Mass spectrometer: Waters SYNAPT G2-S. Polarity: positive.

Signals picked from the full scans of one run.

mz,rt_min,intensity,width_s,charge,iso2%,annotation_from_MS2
885.317,8.47,3.1e3,24,-,-,
873.121,8.50,4.0e3,23,-,-,
838.890,8.64,2.7e3,21,-,-,
893.719,8.76,4.5e3,77,-,-,
794.639,8.82,4.2e3,63,-,-,
893.781,8.86,5.6e3,67,-,-,
953.366,8.86,4.2e3,79,-,-,
793.970,8.86,2.8e3,25,-,-,
1021.677,8.89,4.3e3,50,-,-,
1021.322,8.89,4.0e3,44,-,-,
953.766,8.89,3.8e3,32,-,-,
793.747,8.89,3.3e3,13,-,-,
1021.389,8.89,3.3e3,54,-,-,
794.693,8.93,3.7e3,32,-,-,
1100.041,8.93,3.4e3,32,-,-,
841.614,8.93,3.4e3,28,-,-,
953.632,8.97,5.3e3,89,-,-,
953.703,8.97,4.6e3,34,-,-,
794.807,9.01,5.1e3,42,-,-,
1021.535,9.01,4.4e3,50,-,-,
841.561,9.07,6.7e3,57,-,-,
1099.882,9.07,2.7e3,19,-,-,
841.263,9.14,5.8e3,76,-,-,
953.433,9.18,5.9e3,40,-,-,
841.673,9.18,4.0e3,23,-,-,
1021.461,9.18,4.0e3,85,-,-,
794.473,9.18,3.6e3,40,-,-,
793.699,9.18,3.1e3,25,-,-,
794.750,9.25,4.0e3,88,-,-,
794.523,9.25,3.0e3,12,-,-,
953.297,9.38,4.1e3,97,-,-,
953.569,9.42,3.5e3,38,-,-,
1100.117,9.42,2.9e3,20,-,-,
840.383,9.42,2.5e3,22,-,-,
1100.033,9.46,4.2e3,27,-,-,
894.155,9.46,4.0e3,70,-,-,
1021.608,9.46,3.1e3,41,-,-,
894.091,9.52,5.2e3,50,-,-,
794.694,9.52,4.2e3,19,-,-,
841.612,9.52,4.2e3,17,-,-,
841.205,9.52,3.1e3,18,-,-,
1099.882,9.52,2.3e3,22,-,-,
753.025,9.59,3.5e3,20,-,-,
752.819,9.62,2.6e3,29,-,-,
958.250,9.66,2.3e3,16,-,-,
893.715,9.75,2.2e3,18,-,-,
752.972,9.79,2.8e3,14,-,-,
794.584,9.89,2.2e3,22,-,-,
953.626,10.11,3.6e3,7,-,-,
98.984,10.51,1.1e3,4,-,-,
332.329,10.80,4.1e3,18,1,-,
402.355,10.82,1.8e3,12,-,-,
209.189,10.82,8.2e2,16,-,-,
622.332,10.86,1.0e3,74,-,-,
824.311,10.91,1.7e3,9,-,-,
115.964,10.91,7.3e2,69,-,-,
523.353,11.00,6.9e2,77,-,-,
326.376,11.02,1.8e3,10,-,-,
186.184,11.02,8.3e2,22,-,-,
285.093,11.02,8.0e2,14,-,-,
337.103,11.04,3.0e3,22,1,-,
149.059,11.04,1.2e3,32,-,-,
621.329,11.13,2.6e3,139,-,-,
839.282,11.18,4.4e3,27,1,25,
823.309,11.18,3.3e3,14,-,-,
430.886,11.20,5.1e2,11,-,-,
143.959,11.20,5.0e2,8,-,-,
818.356,11.23,1.0e3,26,-,-,
360.360,11.26,1.1e3,12,-,-,
430.386,11.31,1.3e3,20,-,-,
603.318,11.34,1.4e3,75,-,-,
243.883,11.34,7.0e2,53,-,-,
322.179,11.34,6.1e2,16,-,-,
200.200,11.47,7.1e2,18,-,-,
285.092,11.47,6.9e2,62,-,-,
327.076,11.51,3.1e3,16,1,-,
275.107,11.57,8.1e2,23,-,-,
569.299,11.57,7.3e2,51,-,-,
99.968,11.61,7.8e2,57,-,-,
583.321,11.61,5.1e2,41,-,-,
499.311,11.61,4.9e2,21,-,-,
388.391,11.64,7.9e2,14,-,-,
98.984,11.67,1.3e3,20,-,-,
211.108,11.67,8.5e2,13,-,-,
155.047,11.67,7.2e2,26,-,-,
267.171,11.67,6.6e2,17,-,-,
937.566,11.67,6.2e2,9,-,-,
289.152,11.67,5.7e2,20,-,-,
235.168,11.72,1.6e3,29,1,-,
161.095,11.72,1.2e3,21,-,-,
249.183,11.75,9.0e2,33,-,-,
565.351,11.75,7.7e2,9,-,-,
133.064,11.75,5.8e2,40,-,-,
283.077,11.79,7.0e2,40,-,-,
388.212,11.79,5.5e2,22,-,-,
457.287,11.82,1.3e3,24,1,-,
358.199,11.82,5.0e2,23,-,-,
313.139,11.82,4.8e2,13,-,-,
381.107,11.85,2.3e3,17,1,-,
892.534,11.85,9.5e2,28,1,-,
577.199,11.85,6.5e2,23,-,-,
936.561,11.85,6.2e2,24,-,-,
388.207,11.85,5.1e2,17,-,-,
365.134,11.89,6.4e3,26,1,-,
325.210,11.89,1.8e3,169,-,-,
163.075,11.89,1.5e3,22,-,-,
848.508,11.89,1.3e3,11,1,-,
105.033,11.89,1.0e3,32,-,-,
355.222,11.89,9.7e2,24,-,-,
804.482,11.94,9.4e2,13,-,-,
479.267,11.94,5.7e2,32,-,-,
118.065,11.94,5.6e2,28,-,-,
225.110,11.94,5.3e2,28,-,-,
99.512,11.94,5.1e2,26,-,-,
163.038,11.94,4.8e2,13,-,-,
512.281,11.97,2.5e3,31,1,-,
489.206,11.97,2.2e3,30,1,-,
484.251,11.97,1.0e3,17,-,-,
91.054,11.97,1.0e3,26,-,-,
335.123,12.01,1.5e4,17,1,3,
399.248,12.01,8.2e3,13,1,-,
351.097,12.01,7.8e3,20,1,8,
149.023,12.01,4.8e3,30,1,-,
505.181,12.01,3.1e3,30,1,12,
395.204,12.01,2.4e3,35,1,-,
421.230,12.01,2.2e3,10,-,-,
299.160,12.01,1.9e3,26,-,-,
437.203,12.01,1.3e3,15,1,-,
205.085,12.01,8.1e2,22,-,-,
121.028,12.01,6.2e2,31,-,-,
276.052,12.01,5.4e2,24,-,-,
672.624,12.04,1.0e3,17,-,-,
163.038,12.04,6.5e2,18,-,-,
313.234,12.04,6.3e2,15,-,-,
177.091,12.04,5.0e2,22,-,-,
368.423,12.07,2.2e3,9,1,-,
643.520,12.11,5.7e2,34,-,-,
301.139,12.19,3.9e3,18,1,-,
317.114,12.19,5.9e2,18,-,-,
273.184,12.23,1.2e3,17,-,-,
634.644,12.23,5.1e2,8,-,-,
277.214,12.26,4.9e2,38,-,-,
604.324,12.28,6.2e2,24,-,-,
237.219,12.28,4.8e2,25,-,-,
746.522,12.30,7.0e2,13,1,-,
702.492,12.35,1.2e3,11,-,-,
597.081,12.35,1.1e3,14,-,-,
620.155,12.38,3.9e3,22,1,12,
575.098,12.38,3.2e3,24,1,12,
614.443,12.38,2.0e3,14,1,-,
658.468,12.38,1.8e3,12,1,-,
592.124,12.38,1.4e3,24,1,-,
613.055,12.38,7.4e2,14,-,-,
526.391,12.41,1.4e3,18,1,-,
593.340,12.41,4.8e2,28,-,-,
787.593,12.41,4.8e2,13,-,-,
570.416,12.45,2.1e3,16,1,-,
227.199,12.45,1.6e3,36,-,-,
603.319,12.45,1.3e3,49,-,-,
482.365,12.45,5.9e2,40,-,-,
591.347,12.45,4.7e2,17,-,-,
273.220,12.48,5.6e2,28,-,-,
634.447,12.51,8.5e2,15,-,-,
678.475,12.51,6.9e2,23,-,-,
816.591,12.51,6.0e2,23,-,-,
731.517,12.51,4.8e2,33,-,-,
117.069,12.57,8.7e2,15,-,-,
982.678,12.57,7.0e2,57,1,-,
612.550,12.60,1.2e3,13,-,-,
228.231,12.60,7.3e2,34,-,-,
255.209,12.60,6.8e2,21,-,-,
291.229,12.60,5.2e2,57,-,-,
502.370,12.60,5.1e2,31,-,-,
590.421,12.60,5.0e2,32,-,-,
331.224,12.63,6.0e2,23,-,-,
313.212,12.67,8.3e2,40,-,-,
944.690,12.70,9.3e2,13,1,-,
902.710,12.70,6.2e2,15,-,-,
771.562,12.70,5.5e2,17,-,-,
664.529,12.70,5.3e2,36,-,-,
309.201,12.73,1.2e3,25,-,-,
457.268,12.73,8.1e2,84,-,-,
644.525,12.73,7.4e2,23,-,-,
967.695,12.73,7.2e2,29,-,-,
929.725,12.73,6.9e2,23,-,-,
115.964,12.73,6.4e2,60,-,-,
772.556,12.79,5.3e2,29,-,-,
845.632,12.79,5.0e2,25,-,-,
745.531,12.82,1.3e3,23,-,-,
136.086,12.82,1.2e3,21,-,-,
1009.712,12.82,1.0e3,17,-,-,
902.695,12.82,8.5e2,11,-,-,
703.551,12.82,8.3e2,37,-,-,
661.501,12.82,7.7e2,44,-,-,
357.237,12.82,6.7e2,42,-,-,
761.558,12.82,6.0e2,17,-,-,
556.438,12.82,5.5e2,9,-,-,
966.695,12.82,4.8e2,19,-,-,
946.702,12.86,8.7e2,15,-,-,
1021.669,12.86,4.8e2,19,-,-,
139.988,12.89,3.4e3,84,-,-,
640.583,12.89,2.5e3,8,-,-,
610.573,12.89,2.1e3,8,1,-,
141.983,12.89,1.6e3,45,-,-,
297.238,12.89,1.3e3,37,-,-,
792.634,12.89,7.7e2,13,-,-,
840.640,12.89,6.7e2,21,1,-,
685.494,12.89,5.6e2,22,-,-,
679.558,12.89,5.1e2,31,-,-,
913.640,12.89,5.1e2,46,-,-,
606.468,12.89,5.1e2,27,-,-,
98.961,12.93,5.3e3,83,-,-,
251.045,12.93,1.3e3,11,-,-,
341.264,12.93,9.5e2,17,-,-,
717.515,12.93,9.3e2,16,1,59,
939.681,12.93,8.4e2,25,-,-,
143.958,12.93,7.2e2,85,-,-,
99.512,12.93,5.5e2,27,-,-,
184.033,12.93,5.2e2,23,-,-,
719.536,12.96,1.5e3,29,-,-,
815.565,12.96,7.6e2,11,-,-,
705.574,12.96,7.2e2,23,-,-,
691.499,12.96,6.8e2,16,-,-,
816.574,12.96,6.8e2,23,-,-,
930.739,12.96,6.3e2,35,-,-,
923.664,12.96,5.2e2,34,-,-,
924.689,12.96,5.0e2,21,-,-,
100.957,13.02,2.4e3,83,-,-,
991.701,13.02,6.3e2,33,-,-,
752.637,13.02,4.9e2,18,-,-,
113.963,13.05,1.3e3,52,-,-,
124.964,13.05,1.0e3,67,-,-,
771.543,13.05,6.6e2,16,-,-,
842.586,13.05,6.3e2,42,-,-,
468.377,13.05,5.9e2,31,-,-,
743.571,13.05,5.7e2,41,-,-,
797.596,13.05,5.3e2,14,-,-,
817.590,13.05,4.9e2,23,-,-,
752.585,13.08,1.3e3,22,1,-,
787.578,13.08,1.1e3,52,1,-,
505.388,13.08,7.8e2,27,-,-,
363.308,13.08,7.5e2,22,-,-,
407.333,13.08,6.1e2,20,-,-,
721.533,13.08,5.5e2,29,-,-,
911.724,13.08,5.1e2,31,-,-,
522.593,13.12,2.9e3,11,1,-,
370.352,13.12,9.6e2,38,-,-,
940.666,13.12,9.4e2,23,-,-,
785.571,13.12,7.3e2,50,-,-,
757.546,13.12,6.6e2,16,-,-,
959.686,13.12,6.2e2,58,-,-,
523.469,13.12,5.9e2,46,-,-,
869.713,13.12,5.7e2,43,-,-,
815.592,13.12,5.6e2,14,-,-,
771.509,13.12,5.5e2,16,-,-,
671.558,13.12,5.3e2,14,-,-,
123.066,13.12,5.2e2,25,-,-,
760.557,13.12,5.1e2,11,-,-,
228.268,13.12,4.9e2,30,-,-,
928.713,13.15,9.8e2,23,-,-,
746.530,13.15,8.5e2,54,-,-,
730.562,13.15,7.7e2,58,-,-,
947.693,13.15,6.5e2,25,-,-,
823.596,13.15,5.4e2,39,-,-,
128.118,13.15,5.3e2,81,-,-,
669.616,13.18,1.6e3,12,-,-,
957.661,13.18,9.3e2,16,-,-,
981.665,13.18,8.5e2,19,-,-,
840.634,13.18,8.0e2,52,-,-,
896.456,13.18,7.9e2,17,-,-,
799.578,13.18,7.7e2,71,-,-,
745.587,13.18,7.2e2,77,-,-,
698.586,13.18,6.7e2,64,-,-,
759.538,13.18,6.0e2,30,-,-,
627.530,13.18,5.7e2,97,-,-,
126.960,13.18,5.2e2,56,-,-,
167.092,13.18,5.0e2,54,-,-,
269.098,13.24,3.1e4,32,1,4,2;4-Diethyl-thioxanthen-9-one; C17H16OS [M+H]+
668.614,13.24,2.1e3,14,-,-,
241.067,13.24,1.4e3,32,-,-,
99.969,13.24,8.8e2,75,-,-,
218.138,13.24,8.2e2,83,-,-,
967.705,13.24,7.3e2,29,-,-,
536.161,13.24,5.6e2,21,-,-,
720.524,13.24,5.4e2,25,-,-,
355.280,13.24,5.2e2,25,-,-,
265.251,13.24,4.9e2,20,-,-,
638.602,13.27,2.1e3,14,1,-,
441.295,13.27,1.1e3,42,-,-,
592.496,13.27,5.8e2,58,-,-,
953.733,13.27,5.6e2,31,-,-,
154.097,13.27,4.9e2,35,-,-,
989.696,13.27,4.8e2,25,-,-,
819.642,13.27,4.8e2,16,-,-,
413.262,13.31,1.2e3,19,-,-,
280.095,13.31,9.0e2,218,-,-,
771.553,13.31,7.8e2,18,-,-,
761.570,13.31,7.8e2,41,-,-,
945.685,13.31,5.9e2,23,-,-,
747.561,13.31,4.7e2,29,-,-,
551.499,13.34,4.1e3,126,-,-,
601.515,13.34,9.2e2,89,-,-,
746.543,13.34,8.6e2,28,-,-,
429.238,13.34,8.3e2,56,-,-,
667.524,13.34,8.2e2,44,1,-,
919.698,13.34,7.9e2,16,-,-,
921.661,13.34,7.2e2,25,-,-,
897.459,13.34,7.0e2,14,-,-,
842.601,13.34,6.0e2,14,-,-,
735.529,13.34,5.8e2,48,-,-,
519.363,13.34,5.7e2,45,-,-,
924.670,13.34,5.5e2,21,-,-,
803.570,13.34,5.3e2,54,-,-,
731.516,13.34,5.1e2,52,-,-,
979.649,13.34,4.7e2,21,-,-,
796.609,13.38,1.3e3,33,1,-,
311.254,13.38,1.3e3,29,-,-,
969.683,13.38,5.0e2,16,-,-,
97.968,13.43,2.5e3,39,-,-,
181.108,13.43,8.0e2,62,-,-,
125.107,13.43,7.9e2,69,-,-,
969.720,13.43,7.4e2,34,-,-,
122.964,13.43,7.1e2,77,-,-,
701.537,13.43,6.3e2,23,-,-,
758.533,13.43,5.9e2,62,-,-,
725.603,13.43,5.2e2,48,-,-,
279.092,13.47,3.8e3,260,-,-,C18H15OP [M+H]+
580.529,13.47,1.0e3,12,-,-,
96.961,13.47,9.3e2,37,-,-,
799.589,13.47,6.7e2,18,-,-,
547.396,13.47,6.4e2,97,-,-,
691.504,13.47,5.8e2,29,-,-,
788.602,13.47,5.5e2,37,-,-,
215.103,13.47,4.7e2,14,-,-,
959.701,13.50,7.0e2,41,-,-,
843.612,13.50,5.3e2,35,-,-,
397.294,13.50,5.0e2,8,-,-,
771.545,13.53,7.7e2,14,-,-,
798.585,13.53,6.8e2,29,-,-,
685.199,13.53,6.7e2,71,-,-,
220.154,13.53,6.7e2,66,-,-,
785.565,13.53,6.6e2,11,-,-,
951.694,13.53,5.4e2,25,-,-,
809.570,13.53,4.9e2,68,-,-,
369.349,13.57,3.5e3,100,-,-,
126.102,13.57,2.5e3,77,-,-,
635.488,13.57,1.9e3,18,-,-,
614.619,13.57,1.6e3,62,1,-,
552.503,13.57,1.5e3,121,-,-,
549.484,13.57,1.4e3,85,-,-,
493.385,13.57,1.0e3,66,-,-,
607.465,13.57,8.7e2,67,-,-,
708.561,13.57,7.4e2,50,-,-,
843.596,13.57,7.0e2,27,-,-,
181.144,13.57,6.4e2,66,-,-,
121.076,13.57,6.3e2,64,-,-,
208.154,13.57,5.7e2,70,-,-,
724.613,13.57,5.5e2,17,-,-,
671.554,13.57,5.4e2,27,-,-,
146.070,13.57,4.9e2,50,-,-,
550.625,13.60,4.4e3,22,1,11,
575.499,13.60,2.8e3,97,-,-,
150.102,13.60,2.1e3,66,-,-,
967.712,13.60,8.1e2,46,-,-,
717.513,13.60,7.9e2,54,-,-,
881.675,13.60,7.1e2,70,-,-,
857.638,13.60,6.6e2,41,-,-,
731.577,13.60,6.1e2,25,-,-,
774.573,13.60,5.8e2,75,-,-,
451.338,13.60,5.1e2,18,-,-,
975.693,13.60,4.8e2,23,-,-,
270.277,13.66,2.0e3,14,-,-,
141.958,13.66,1.1e3,60,-,-,
139.098,13.66,8.9e2,68,-,-,
801.556,13.66,7.6e2,60,-,-,
721.531,13.66,5.8e2,16,-,-,
505.178,13.66,5.8e2,14,-,-,
769.589,13.66,5.5e2,31,-,-,
178.133,13.66,4.8e2,41,-,-,
341.303,13.69,1.4e3,87,-,-,
703.548,13.69,1.2e3,41,-,-,
282.277,13.69,7.5e2,37,-,-,
760.556,13.69,6.1e2,39,-,-,
108.055,13.69,5.2e2,27,-,-,
533.415,13.69,5.0e2,79,-,-,
193.107,13.69,4.8e2,25,-,-,
815.569,13.73,1.3e3,50,-,-,
97.076,13.73,1.1e3,81,-,-,
925.677,13.73,8.1e2,16,-,-,
725.608,13.73,7.6e2,37,-,-,
733.590,13.73,6.9e2,50,-,-,
899.653,13.73,6.6e2,20,-,-,
909.708,13.73,6.4e2,87,-,-,
221.150,13.73,6.2e2,66,-,-,
720.521,13.73,5.6e2,25,-,-,
170.095,13.73,5.6e2,23,-,-,
991.713,13.73,5.3e2,23,-,-,
989.687,13.73,4.8e2,12,-,-,
153.113,13.76,4.5e3,77,-,-,
338.340,13.76,1.7e3,12,-,-,
